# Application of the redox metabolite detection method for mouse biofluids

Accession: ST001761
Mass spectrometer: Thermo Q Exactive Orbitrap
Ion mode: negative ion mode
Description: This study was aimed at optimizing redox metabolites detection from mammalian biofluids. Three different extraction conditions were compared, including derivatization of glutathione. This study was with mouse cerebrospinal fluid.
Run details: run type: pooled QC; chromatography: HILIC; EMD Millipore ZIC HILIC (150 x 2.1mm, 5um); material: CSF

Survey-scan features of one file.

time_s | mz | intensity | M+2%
455 | 254.934 | 2.9e4 | -
455 | 173.083 | 2.5e4 | -
456 | 101.061 | 1.8e5 | -
456 | 95.981 | 1.5e5 | -
456 | 233.156 | 1.4e5 | -
456 | 200.175 | 5.9e4 | -
456 | 78.919 | 4.8e4 | -
456 | 86.025 | 2.5e4 | -
456 | 313.933 | 2.4e4 | -
456 | 121.041 | 2.3e4 | -
456 | 141.056 | 2.3e4 | -
456 | 213.151 | 2.2e4 | -
458 | 130.015 | 1.6e5 | -
458 | 272.945 | 1.4e5 | -
458 | 185.156 | 6.5e4 | -
458 | 135.046 | 5.1e4 | -
458 | 194.941 | 4.3e4 | -
458 | 151.997 | 3.9e4 | -
458 | 178.816 | 3.6e4 | -
458 | 201.114 | 3.1e4 | -
458 | 140.966 | 3.1e4 | -
458 | 74.994 | 3.0e4 | -
458 | 125.900 | 3.0e4 | -
458 | 116.929 | 2.7e4 | -
458 | 174.956 | 2.4e4 | -
458 | 133.015 | 2.4e4 | -
458 | 176.818 | 2.3e4 | -
458 | 123.057 | 2.2e4 | -
459 | 88.004 | 1.0e5 | -
459 | 134.048 | 5.7e4 | -
459 | 154.015 | 3.9e4 | -
459 | 157.051 | 2.9e4 | -
459 | 109.041 | 2.7e4 | -
459 | 94.984 | 2.5e4 | -
460 | 297.884 | 5.3e4 | -
461 | 80.917 | 5.7e4 | -
461 | 254.222 | 4.2e4 | -
461 | 294.181 | 3.5e4 | -
461 | 131.072 | 3.4e4 | -
461 | 125.061 | 2.3e4 | -
462 | 257.982 | 2.9e5 | -
462 | 416.948 | 6.4e4 | -
462 | 426.939 | 4.9e4 | -
462 | 259.985 | 4.4e4 | -
462 | 260.993 | 3.2e4 | -
462 | 270.947 | 1.5e5 | -
462 | 93.019 | 3.7e4 | -
462 | 259.978 | 3.3e4 | -
462 | 275.014 | 2.5e4 | -
462 | 122.036 | 2.3e4 | -
462 | 143.036 | 2.3e4 | -
464 | 103.004 | 3.0e5 | -
464 | 142.999 | 2.3e5 | -
464 | 286.891 | 2.5e4 | -
464 | 130.023 | 2.4e4 | -
465 | 119.947 | 6.1e4 | -
465 | 180.927 | 4.7e4 | -
465 | 172.143 | 4.1e4 | -
465 | 174.013 | 3.0e4 | -
465 | 127.004 | 2.3e4 | -
465 | 240.882 | 2.2e4 | -
465 | 247.995 | 2.2e4 | -
467 | 246.899 | 4.6e4 | -
468 | 350.976 | 2.8e5 | -
468 | 138.020 | 2.3e5 | -
468 | 481.973 | 1.9e5 | -
468 | 275.013 | 1.2e5 | -
468 | 365.993 | 1.1e5 | -
468 | 364.991 | 1.0e5 | -
468 | 178.992 | 9.6e4 | -
468 | 277.944 | 7.1e4 | -
468 | 193.008 | 5.6e4 | -
468 | 179.990 | 4.3e4 | -
468 | 277.145 | 3.7e4 | -
468 | 125.901 | 3.5e4 | -
468 | 194.083 | 3.4e4 | -
468 | 122.033 | 3.2e4 | -
468 | 280.237 | 2.8e4 | -
468 | 297.244 | 2.8e4 | -
468 | 211.135 | 2.7e4 | -
468 | 165.998 | 2.5e4 | -
468 | 105.056 | 2.4e4 | -
471 | 162.840 | 2.1e5 | -
471 | 195.812 | 2.0e5 | -
471 | 160.843 | 1.9e5 | -
471 | 111.009 | 1.8e5 | -
471 | 208.935 | 1.7e5 | -
471 | 208.987 | 1.4e5 | -
471 | 92.928 | 1.2e5 | -
471 | 164.837 | 7.4e4 | -
471 | 210.984 | 4.9e4 | -
471 | 330.921 | 4.0e4 | -
471 | 167.038 | 2.7e4 | -
471 | 186.116 | 2.5e4 | -
471 | 267.000 | 2.3e4 | -
471 | 228.010 | 2.3e4 | -
472 | 220.984 | 7.6e4 | -
473 | 210.932 | 6.0e4 | -
473 | 167.022 | 6.0e4 | -
473 | 248.003 | 5.3e4 | -
473 | 198.893 | 3.5e4 | -
473 | 201.803 | 3.0e4 | -
473 | 168.837 | 3.0e4 | -
473 | 117.056 | 2.8e4 | -
474 | 349.041 | 4.2e4 | -
474 | 286.914 | 4.1e4 | -
474 | 166.045 | 3.5e4 | -
474 | 199.099 | 3.4e4 | -
474 | 170.834 | 3.3e4 | -
474 | 213.983 | 2.7e4 | -
474 | 200.890 | 2.4e4 | -
474 | 103.041 | 2.3e4 | -
475 | 416.951 | 1.6e5 | -
475 | 426.941 | 1.3e5 | -
475 | 260.995 | 1.2e5 | -
475 | 481.976 | 7.0e4 | -
475 | 276.990 | 5.4e4 | -
475 | 350.978 | 5.3e4 | -
475 | 343.970 | 3.5e4 | -
476 | 129.093 | 1.6e5 | -
476 | 201.053 | 4.3e4 | -
476 | 355.054 | 3.7e4 | -
476 | 252.946 | 2.5e4 | -
476 | 299.047 | 2.4e4 | -
476 | 312.910 | 2.2e4 | -
477 | 99.009 | 2.0e5 | -
477 | 135.036 | 1.1e5 | -
477 | 255.823 | 5.5e4 | -
477 | 259.818 | 2.7e4 | -
477 | 133.067 | 2.7e4 | -
477 | 215.034 | 2.6e4 | -
477 | 288.910 | 2.2e4 | -
478 | 321.046 | 1.3e5 | -
478 | 591.947 | 6.8e4 | -
478 | 257.820 | 4.7e4 | -
479 | 239.005 | 1.5e5 | -
479 | 94.925 | 9.0e4 | -
479 | 307.050 | 7.7e4 | -
479 | 161.027 | 2.7e4 | -
480 | 229.988 | 2.7e5 | -
480 | 96.970 | 2.7e5 | -
480 | 260.994 | 2.4e5 | -
480 | 350.978 | 2.1e5 | -
480 | 481.976 | 2.1e5 | -
480 | 132.869 | 2.0e5 | -
480 | 276.989 | 1.4e5 | -
480 | 135.025 | 1.4e5 | -
480 | 135.035 | 1.1e5 | -
480 | 134.866 | 1.1e5 | -
480 | 321.987 | 1.1e5 | -
480 | 110.992 | 9.4e4 | -
480 | 362.996 | 8.0e4 | -
480 | 275.015 | 7.9e4 | -
480 | 343.970 | 7.8e4 | -
480 | 137.967 | 7.3e4 | -
480 | 474.910 | 7.2e4 | -
480 | 275.982 | 7.1e4 | -
480 | 364.994 | 7.0e4 | -
480 | 136.864 | 7.0e4 | -
480 | 102.057 | 6.5e4 | -
480 | 335.045 | 6.0e4 | -
480 | 277.946 | 5.7e4 | -
480 | 238.008 | 4.6e4 | -
480 | 199.984 | 4.5e4 | -
480 | 193.009 | 4.3e4 | -
480 | 313.025 | 4.3e4 | -
480 | 241.146 | 3.7e4 | -
480 | 184.962 | 3.6e4 | -
480 | 220.148 | 3.5e4 | -
480 | 169.099 | 3.1e4 | -
480 | 111.021 | 3.1e4 | -
480 | 592.950 | 3.0e4 | -
480 | 381.984 | 3.0e4 | -
480 | 328.063 | 2.9e4 | -
480 | 269.213 | 2.8e4 | -
480 | 334.061 | 2.4e4 | -
480 | 105.056 | 2.3e4 | -
482 | 197.809 | 3.0e5 | -
482 | 89.025 | 3.0e5 | -
482 | 75.009 | 1.4e5 | -
482 | 199.806 | 1.4e5 | -
482 | 98.967 | 1.1e5 | -
482 | 250.948 | 5.8e4 | -
482 | 316.983 | 4.6e4 | -
482 | 74.962 | 3.3e4 | -
482 | 229.000 | 2.6e4 | -
483 | 278.058 | 2.3e5 | -
483 | 194.986 | 1.1e5 | -
483 | 96.978 | 9.4e4 | -
483 | 214.972 | 6.0e4 | -
483 | 93.019 | 4.2e4 | -
483 | 351.009 | 3.3e4 | -
484 | 287.039 | 2.9e4 | -
485 | 327.059 | 1.6e5 | -
485 | 281.052 | 9.0e4 | -
485 | 334.993 | 5.5e4 | -
485 | 100.041 | 3.3e4 | -
485 | 180.991 | 3.0e4 | -
485 | 121.041 | 3.0e4 | -
485 | 246.899 | 3.0e4 | -
485 | 213.144 | 2.7e4 | -
485 | 315.032 | 2.6e4 | -
485 | 190.988 | 2.6e4 | -
485 | 296.963 | 2.3e4 | -
486 | 220.009 | 2.2e5 | -
486 | 166.055 | 1.5e5 | -
486 | 157.012 | 1.2e5 | -
486 | 546.960 | 5.7e4 | -
486 | 226.013 | 5.5e4 | -
486 | 214.997 | 4.7e4 | -
486 | 125.900 | 3.7e4 | -
486 | 127.077 | 3.6e4 | -
486 | 254.964 | 3.0e4 | -
486 | 92.026 | 2.9e4 | -
486 | 309.048 | 2.8e4 | -
486 | 194.083 | 2.8e4 | -
486 | 149.061 | 2.6e4 | -
486 | 165.997 | 2.2e4 | -
488 | 135.026 | 6.4e4 | -
488 | 315.058 | 3.0e4 | -
488 | 221.119 | 2.3e4 | -
489 | 135.036 | 7.3e4 | -
489 | 197.005 | 5.7e4 | -
489 | 117.056 | 2.5e4 | -
489 | 131.072 | 2.4e4 | -
491 | 262.977 | 4.4e4 | -
491 | 113.061 | 3.5e4 | -
491 | 159.067 | 3.3e4 | -
491 | 127.898 | 2.4e4 | -
491 | 302.970 | 2.3e4 | -
492 | 144.007 | 3.3e4 | -
492 | 208.011 | 2.3e4 | -
492 | 113.000 | 2.3e4 | -
494 | 166.055 | 1.7e5 | -
495 | 426.939 | 1.3e5 | -
495 | 416.948 | 1.1e5 | -
495 | 260.993 | 8.0e4 | -
495 | 229.987 | 3.8e4 | -
495 | 350.977 | 3.8e4 | -
495 | 276.988 | 3.6e4 | -
495 | 456.941 | 3.3e4 | -
495 | 364.992 | 3.0e4 | -
495 | 321.986 | 2.5e4 | -
495 | 343.968 | 2.4e4 | -
495 | 147.031 | 2.4e5 | -
495 | 128.998 | 1.8e5 | -
495 | 294.905 | 5.8e4 | -
495 | 155.001 | 3.4e4 | -
495 | 136.975 | 2.9e4 | -
495 | 155.993 | 2.9e4 | -
495 | 199.135 | 2.5e4 | -
496 | 310.879 | 2.7e4 | -
497 | 93.019 | 3.2e4 | -
497 | 141.056 | 2.2e4 | -
498 | 298.915 | 4.1e4 | -
498 | 133.945 | 3.1e4 | -
498 | 149.010 | 3.1e4 | -
498 | 116.036 | 2.5e4 | -
498 | 159.103 | 2.3e4 | -
498 | 328.927 | 2.2e4 | -
500 | 297.884 | 6.9e4 | -
500 | 194.083 | 2.6e4 | -
501 | 416.949 | 4.2e4 | -
501 | 257.983 | 1.8e5 | -
501 | 426.939 | 5.5e4 | -
501 | 181.073 | 4.8e4 | -
501 | 246.931 | 4.7e4 | -
501 | 259.985 | 4.0e4 | -
501 | 155.072 | 3.8e4 | -
503 | 122.968 | 1.3e5 | -
503 | 154.948 | 1.1e5 | -
503 | 96.978 | 1.0e5 | -
503 | 258.922 | 6.1e4 | -
503 | 180.959 | 5.4e4 | -
503 | 262.909 | 4.4e4 | -
503 | 96.010 | 2.4e4 | -
503 | 201.114 | 2.3e4 | -
503 | 166.015 | 2.3e4 | -
503 | 170.083 | 2.2e4 | -
504 | 172.959 | 3.0e5 | -
504 | 156.944 | 1.1e5 | -
504 | 206.951 | 9.6e4 | -
504 | 125.901 | 3.7e4 | -
504 | 312.916 | 3.0e4 | -
504 | 220.937 | 2.7e4 | -
506 | 162.961 | 1.3e5 | -
506 | 204.914 | 6.6e4 | -
506 | 320.897 | 4.3e4 | -
506 | 137.906 | 3.4e4 | -
506 | 223.078 | 2.8e4 | -
506 | 109.041 | 2.7e4 | -
506 | 212.076 | 2.4e4 | -
507 | 169.993 | 2.5e5 | -
507 | 426.940 | 1.8e5 | -
507 | 152.990 | 1.8e5 | -
507 | 416.950 | 1.8e5 | -
507 | 260.994 | 1.2e5 | -
507 | 140.979 | 1.1e5 | -
507 | 456.943 | 6.0e4 | -
507 | 146.967 | 5.9e4 | -
507 | 105.990 | 4.9e4 | -
507 | 364.994 | 4.8e4 | -
507 | 362.996 | 4.0e4 | -
507 | 275.015 | 3.9e4 | -
507 | 122.037 | 2.3e4 | -
507 | 244.987 | 2.2e4 | -
509 | 188.940 | 1.6e5 | -
509 | 184.969 | 3.9e4 | -
509 | 173.958 | 3.8e4 | -
509 | 169.099 | 2.7e4 | -
510 | 166.055 | 1.5e5 | -
510 | 169.015 | 4.6e4 | -
510 | 201.053 | 4.4e4 | -
510 | 93.019 | 2.8e4 | -
510 | 153.093 | 2.7e4 | -
510 | 134.974 | 2.6e4 | -
510 | 280.905 | 2.5e4 | -
510 | 123.009 | 2.3e4 | -
512 | 96.978 | 9.1e4 | -
513 | 244.907 | 5.0e4 | -
513 | 152.981 | 3.1e4 | -
513 | 123.057 | 2.4e4 | -
515 | 228.933 | 1.9e5 | -
515 | 142.999 | 1.7e5 | -
515 | 426.939 | 1.2e5 | -
515 | 222.916 | 8.9e4 | -
515 | 416.949 | 8.8e4 | -
515 | 334.898 | 5.8e4 | -
515 | 308.100 | 5.5e4 | -
515 | 242.053 | 4.6e4 | -
515 | 328.881 | 4.0e4 | -
515 | 400.870 | 3.5e4 | -
515 | 168.013 | 3.1e4 | -
515 | 174.955 | 2.6e4 | -
515 | 166.958 | 2.5e4 | -
515 | 364.993 | 2.4e4 | -
515 | 362.994 | 2.3e4 | -
515 | 260.930 | 2.2e4 | -
516 | 173.010 | 2.4e5 | -
516 | 185.083 | 4.2e4 | -
516 | 143.035 | 3.5e4 | -
516 | 192.974 | 2.3e4 | -
518 | 163.062 | 6.6e4 | -
518 | 140.966 | 3.6e4 | -
518 | 157.051 | 2.7e4 | -
519 | 145.051 | 5.2e4 | -
519 | 219.071 | 4.8e4 | -
521 | 90.972 | 1.5e5 | -
521 | 232.926 | 5.9e4 | -
521 | 255.020 | 5.7e4 | -
521 | 194.941 | 4.6e4 | -
521 | 118.051 | 3.9e4 | -
521 | 195.052 | 2.6e4 | -
521 | 128.000 | 2.2e4 | -
522 | 426.940 | 2.6e5 | -
522 | 416.949 | 1.7e5 | -
522 | 152.989 | 1.5e5 | -
522 | 260.994 | 1.1e5 | -
522 | 439.150 | 9.2e4 | -
522 | 198.991 | 8.4e4 | -
522 | 229.988 | 8.0e4 | -
522 | 364.993 | 7.2e4 | -
522 | 383.987 | 5.7e4 | -
522 | 456.942 | 5.6e4 | -
522 | 350.977 | 5.5e4 | -
522 | 215.034 | 5.4e4 | -
522 | 275.015 | 5.3e4 | -
522 | 110.991 | 4.2e4 | -
522 | 362.996 | 3.9e4 | -
522 | 133.015 | 3.3e4 | -
522 | 184.962 | 3.2e4 | -
522 | 105.990 | 2.9e4 | -
522 | 327.058 | 2.4e4 | -
524 | 295.887 | 9.6e4 | -
524 | 236.006 | 2.0e5 | -
524 | 142.999 | 1.8e5 | -
524 | 171.103 | 1.4e5 | -
524 | 383.048 | 3.9e4 | -
524 | 283.031 | 2.9e4 | -
524 | 173.083 | 2.7e4 | -
525 | 347.027 | 5.7e4 | -
525 | 179.057 | 8.5e4 | -
525 | 163.074 | 5.1e4 | -
525 | 74.994 | 4.5e4 | -
525 | 149.098 | 3.6e4 | -
525 | 127.004 | 2.5e4 | -
525 | 109.041 | 2.4e4 | -
525 | 125.025 | 2.3e4 | -
527 | 154.063 | 3.9e4 | -
527 | 183.103 | 3.5e4 | -
528 | 276.993 | 7.1e4 | -
528 | 199.098 | 2.8e4 | -
528 | 96.009 | 2.4e4 | -
528 | 149.061 | 2.3e4 | -
528 | 145.087 | 2.3e4 | -
530 | 99.009 | 1.6e5 | -
530 | 238.021 | 5.3e4 | -
530 | 206.989 | 5.1e4 | -
530 | 260.003 | 4.5e4 | -
530 | 250.979 | 4.3e4 | -
